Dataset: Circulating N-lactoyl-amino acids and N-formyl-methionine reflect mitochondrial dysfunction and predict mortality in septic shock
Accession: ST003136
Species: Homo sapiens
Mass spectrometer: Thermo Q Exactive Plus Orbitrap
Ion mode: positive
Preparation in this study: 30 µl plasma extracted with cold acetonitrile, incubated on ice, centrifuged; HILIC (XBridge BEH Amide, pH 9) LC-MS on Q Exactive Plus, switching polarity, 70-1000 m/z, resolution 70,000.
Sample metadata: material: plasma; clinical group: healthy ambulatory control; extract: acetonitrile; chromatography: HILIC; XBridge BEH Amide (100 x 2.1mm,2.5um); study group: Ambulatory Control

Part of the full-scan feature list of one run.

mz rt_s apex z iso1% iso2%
282.058 415 1.6e6 1 10 9
170.092 415 1.5e6 1 9 -
118.086 415 1.3e6 1 6 -
337.171 416 7.3e6 1 13 2
343.192 416 4.0e6 1 7 1
295.150 417 3.3e6 1 12 2
301.170 417 1.9e6 1 5 2
156.077 418 6.0e6 1 7 1
110.071 418 1.1e6 1 6 -
309.166 423 1.8e6 1 14 2
315.186 423 1.1e6 1 7 3
241.031 426 2.1e6 1 6 9
128.954 430 1.6e6 - - -
128.954 444 2.1e6 1 1 -
203.150 455 1.1e7 1 9 -
189.135 477 4.6e6 1 7 -
197.101 484 1.2e6 1 7 -
130.097 486 2.9e6 1 5 -
84.081 486 1.5e6 - - -
175.119 487 1.0e8 1 7 -
127.098 487 1.5e6 1 5 16
176.116 487 1.5e6 1 5 -
116.071 489 6.4e6 - - -
191.077 490 1.5e6 1 7 -
161.128 491 3.1e7 1 8 -
147.113 492 2.1e7 1 0 -
130.086 492 1.2e7 1 6 -
84.081 492 4.2e6 1 5 -
169.095 492 1.7e6 1 5 -
102.091 492 1.5e6 1 5 -
148.116 492 1.4e6 1 2 -
98.096 492 1.0e6 1 7 3
127.098 492 9.9e5 - - -
189.160 494 4.7e6 1 10 -
133.097 495 6.0e6 1 6 1
115.087 499 1.5e6 1 6 -
118.086 505 1.2e6 - - -
175.144 510 5.4e6 - - -
175.144 514 9.8e6 1 9 -
147.113 542 1.4e6 - - -
346.009 544 2.6e6 1 11 -
315.080 554 7.0e6 - - -
122.081 580 9.6e5 - - -
122.081 856 1.2e6 - - -
276.196 858 1.0e6 1 18 -
256.300 885 3.9e6 1 19 2
88.076 893 1.2e6 - - -
88.076 902 1.2e6 - - -
130.159 905 2.4e6 1 9 -
98.071 927 3.9e7 - - -
83.060 927 8.4e6 - - -
115.050 927 3.0e6 - - -
87.092 927 2.6e6 - - -
76.039 927 2.3e6 - - -
111.092 927 1.3e6 - - -
